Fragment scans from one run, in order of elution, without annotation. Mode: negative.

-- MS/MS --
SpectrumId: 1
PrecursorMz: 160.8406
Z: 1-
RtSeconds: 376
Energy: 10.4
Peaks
142.9952, 60
160.8413, 100

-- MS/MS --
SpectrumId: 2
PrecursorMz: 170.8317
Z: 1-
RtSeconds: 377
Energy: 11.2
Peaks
100.9968, 13
123.0011, 71
127.8461, 22
136.8382, 28
136.9353, 11
139.9877, 35
154.9343, 24
170.8316, 100

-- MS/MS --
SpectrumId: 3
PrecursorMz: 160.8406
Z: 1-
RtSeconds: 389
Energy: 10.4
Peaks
117.9728, 12
119.0422, 4
146.8932, 12
160.8424, 100

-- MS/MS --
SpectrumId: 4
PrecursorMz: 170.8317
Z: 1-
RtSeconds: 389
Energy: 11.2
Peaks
129.0774, 17
136.8618, 6
142.9946, 6
143.0195, 32
143.0521, 2
151.0024, 5
153.0085, 20
154.9473, 19
170.8328, 100

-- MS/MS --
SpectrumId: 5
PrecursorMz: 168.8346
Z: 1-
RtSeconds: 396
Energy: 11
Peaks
108.9891, 13
125.0270, 10
134.8473, 10
134.8649, 20
136.8578, 9
142.9888, 5
168.8379, 100

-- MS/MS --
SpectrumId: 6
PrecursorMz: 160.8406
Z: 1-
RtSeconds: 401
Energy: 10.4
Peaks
104.9952, 8
118.0338, 6
160.8423, 100

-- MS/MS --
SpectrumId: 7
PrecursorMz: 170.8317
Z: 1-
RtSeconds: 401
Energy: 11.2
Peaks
104.9939, 45
170.8290, 100

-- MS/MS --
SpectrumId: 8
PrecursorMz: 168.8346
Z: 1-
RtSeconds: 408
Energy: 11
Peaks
126.8675, 32
128.8717, 46
136.1784, 10
168.8373, 100

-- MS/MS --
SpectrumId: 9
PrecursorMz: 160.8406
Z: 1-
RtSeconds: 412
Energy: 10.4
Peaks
118.0224, 14
122.6402, 56
160.8414, 100

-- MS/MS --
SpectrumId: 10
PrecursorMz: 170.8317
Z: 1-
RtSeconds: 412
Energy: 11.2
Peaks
105.0219, 10
118.9923, 4
127.1359, 9
131.0110, 3
134.8528, 7
136.9072, 12
170.8339, 100

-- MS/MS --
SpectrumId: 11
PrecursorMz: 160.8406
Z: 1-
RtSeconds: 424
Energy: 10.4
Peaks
118.0112, 7
118.0299, 7
160.8434, 100

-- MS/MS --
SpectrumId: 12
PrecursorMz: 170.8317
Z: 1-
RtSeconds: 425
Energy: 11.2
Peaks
115.0333, 37
118.9773, 32
129.0798, 21
130.9508, 21
142.9659, 33
152.9943, 17
170.8316, 100

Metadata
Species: Homo sapiens
Mass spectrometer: Agilent 6550 QTOF
Material: follicular fluid
Method: HILIC negative mode
Sample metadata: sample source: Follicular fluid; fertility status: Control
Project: Dysregulated Follicular Fluid Metabolism in Women with Unexplained Infertility
Repository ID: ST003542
